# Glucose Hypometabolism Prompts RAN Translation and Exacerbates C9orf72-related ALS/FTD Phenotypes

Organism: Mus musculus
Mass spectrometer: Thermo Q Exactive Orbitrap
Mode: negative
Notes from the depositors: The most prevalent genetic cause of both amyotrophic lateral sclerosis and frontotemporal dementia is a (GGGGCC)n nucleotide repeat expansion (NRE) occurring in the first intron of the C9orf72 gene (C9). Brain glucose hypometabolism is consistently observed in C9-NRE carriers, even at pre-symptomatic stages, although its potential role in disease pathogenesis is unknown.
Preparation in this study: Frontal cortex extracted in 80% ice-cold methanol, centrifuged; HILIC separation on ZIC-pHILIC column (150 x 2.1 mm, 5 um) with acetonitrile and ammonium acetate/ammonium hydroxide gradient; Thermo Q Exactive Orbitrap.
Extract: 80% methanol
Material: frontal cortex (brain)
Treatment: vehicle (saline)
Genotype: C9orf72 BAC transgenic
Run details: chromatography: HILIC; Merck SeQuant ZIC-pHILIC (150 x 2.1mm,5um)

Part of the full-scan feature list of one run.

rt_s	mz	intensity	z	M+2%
16	88.004	4.7e5	-	-
29	89.024	1.1e6	-	-
41	88.004	4.5e5	-	-
44	89.024	9.1e5	-	-
49	88.004	4.2e5	-	-
55	89.024	1.0e6	-	-
55	88.004	4.5e5	-	-
66	88.004	4.6e5	-	-
87	89.024	1.0e6	-	-
100	88.004	4.6e5	-	-
107	89.024	9.3e5	-	-
112	89.024	9.9e5	-	-
119	88.004	4.9e5	-	-
129	89.024	9.6e5	-	-
130	168.989	1.9e6	1	-
132	212.979	1.6e6	1	-
133	88.004	4.5e5	-	-
140	88.004	4.8e5	-	-
170	89.024	9.3e5	-	-
172	143.108	4.9e5	1	-
172	88.004	4.6e5	-	-
176	88.004	4.5e5	-	-
191	112.986	7.0e7	-	-
193	130.087	5.0e5	-	-
193	88.004	4.9e5	-	-
196	112.986	1.4e8	-	-
198	89.024	9.7e5	-	-
198	155.002	7.9e5	-	-
198	112.953	6.6e5	-	-
199	174.986	8.9e5	1	-
199	194.989	4.6e5	1	-
201	112.986	1.6e8	1	-
201	248.960	6.4e5	1	-
202	226.978	6.4e6	1	-
203	112.982	1.2e6	-	-
203	113.018	6.1e5	-	-
204	112.954	6.4e5	-	-
206	112.989	9.1e5	-	-
207	141.017	2.1e6	-	-
209	121.041	5.3e5	1	-
211	88.004	4.8e5	-	-
213	89.024	9.2e5	-	-
218	88.004	4.6e5	-	-
223	137.024	8.4e5	1	-
228	88.004	4.9e5	-	-
251	131.071	8.8e5	1	-
252	155.002	7.6e5	-	-
255	88.004	4.7e5	-	-
257	89.024	8.9e5	-	-
282	111.020	7.2e6	1	-
283	89.024	8.4e5	-	-
286	88.004	4.6e5	1	-
290	233.103	1.6e6	1	1
291	119.035	4.9e6	-	-
292	88.004	4.6e5	-	-
298	155.002	8.2e5	-	-
307	637.160	3.8e5	1	8
308	88.004	5.0e5	-	-
308	326.127	4.5e5	-	-
310	117.056	5.9e5	-	-
311	190.054	6.5e6	1	5
311	89.024	9.8e5	-	-
311	348.092	7.6e5	1	-
311	326.090	7.0e5	-	-
312	540.176	1.6e6	-	-
312	457.151	1.4e6	1	4
312	312.095	5.7e5	1	-
312	121.029	5.0e5	-	-
313	326.111	1.2e8	1	2
313	134.047	4.2e7	1	-
313	266.089	2.2e7	1	1
313	302.066	1.0e7	1	34
313	541.172	6.2e6	1	4
313	533.186	4.3e6	1	4
313	329.085	2.8e6	-	-
313	135.044	7.6e5	1	-
314	808.269	4.8e5	-	-
318	117.056	3.1e6	1	-
319	141.017	4.5e6	1	1
326	89.024	9.9e5	-	-
327	88.004	4.5e5	-	-
334	129.019	6.0e5	-	-
339	112.052	5.8e6	1	-
349	89.024	1.0e6	-	-
349	117.019	4.4e5	-	-
352	89.024	1.0e6	-	-
352	88.004	4.9e5	-	-
354	306.058	3.3e6	1	2
354	495.118	1.4e6	1	4
355	243.062	2.4e7	1	1
355	279.039	8.1e6	1	32
355	303.083	6.4e6	1	2
355	487.132	1.5e6	1	4
355	325.065	9.1e5	1	2
355	170.833	3.9e5	1	45
358	111.020	1.4e6	1	-
358	88.004	5.0e5	-	-
364	133.992	5.0e5	1	5
367	88.004	4.8e5	-	-
368	151.061	1.3e6	1	2
368	379.101	9.2e5	1	3
373	135.031	3.6e7	1	-
373	191.083	4.2e5	1	-
374	293.052	1.9e6	1	-
374	89.024	1.1e6	-	-
374	136.028	5.0e5	1	-
375	375.055	4.0e5	1	-
377	217.034	5.3e5	1	-
378	192.034	6.4e5	1	4
378	102.020	4.7e5	1	-
378	88.004	4.3e5	1	-
390	89.024	1.2e6	-	-
391	88.004	4.9e5	-	-
392	253.093	4.4e5	1	-
396	164.072	1.0e7	1	-
396	89.024	1.3e6	-	-
396	117.019	5.1e5	-	-
397	119.035	6.0e6	-	-
397	88.004	5.0e5	-	-
400	103.040	6.2e5	1	-
409	130.087	1.8e7	1	-
409	131.091	1.2e6	1	-
412	129.019	9.4e5	-	-
412	118.918	5.3e5	-	-
415	87.009	6.0e5	1	-
416	89.024	1.3e6	-	-
418	330.069	5.9e5	1	-
418	134.047	5.0e5	-	-
420	557.136	4.9e5	1	5
420	303.050	4.3e5	-	-
421	267.073	3.2e7	1	1
421	535.154	1.8e6	1	5
422	89.024	1.3e6	-	-
422	486.184	8.9e5	1	5
422	254.080	4.0e5	1	29
423	218.103	1.6e7	1	1
423	437.214	2.1e6	1	4
423	281.099	8.8e5	1	-
423	309.113	5.7e5	1	4
423	349.077	5.5e5	1	-
423	322.077	4.7e5	1	-
426	134.047	5.0e5	-	-
427	410.130	9.4e5	1	3
427	392.120	8.0e5	1	3
434	128.035	4.1e6	-	-
434	233.030	1.7e6	-	-
434	117.019	6.0e5	-	-
437	130.051	8.7e5	1	-
440	129.019	1.9e6	-	-
441	208.986	5.3e5	-	-
442	111.009	6.1e5	-	-
443	226.996	3.1e6	1	32
443	190.036	7.6e5	1	-
443	99.009	6.3e5	-	-
445	347.026	4.2e5	1	-
449	166.018	3.7e6	1	4
449	358.045	4.7e5	1	4
450	173.009	2.1e6	-	-
450	142.999	7.7e5	1	-
450	274.981	4.2e5	1	31
452	203.083	1.3e6	1	-
452	242.078	9.5e5	1	-
454	89.024	1.3e6	-	-
454	223.082	9.2e5	1	2
454	236.005	5.5e5	-	-
455	103.040	2.8e6	1	1
455	254.015	2.2e6	1	2
456	181.051	9.0e5	1	-
456	112.986	8.1e5	-	-
458	148.044	4.6e6	1	5
463	89.024	1.7e6	-	-
464	178.018	6.5e5	1	5
464	243.062	5.3e5	1	-
465	160.061	5.8e5	1	-
469	172.958	6.9e5	-	-
470	89.024	4.9e7	-	-
475	89.024	3.0e8	1	-
475	270.975	5.6e5	-	-
475	187.047	4.4e5	-	-
478	187.042	7.3e7	1	1
478	186.045	1.9e7	1	25
478	221.012	1.9e6	1	-
478	89.046	1.5e6	-	-
478	88.909	5.6e5	-	-
478	89.015	5.1e5	-	-
479	201.038	1.0e6	1	-
479	115.021	6.5e5	-	-
479	281.051	4.3e5	-	-
480	89.024	5.8e8	1	1
480	90.028	2.1e7	1	1
480	171.027	1.5e6	-	-
480	288.986	1.2e6	-	-
482	179.056	3.8e6	1	-
482	71.014	4.3e5	-	-
483	89.024	5.8e8	1	1
483	87.009	1.3e6	-	-
483	125.001	6.9e5	-	-
484	116.072	4.5e6	1	-
484	112.986	9.0e5	-	-
484	263.041	3.9e5	-	-
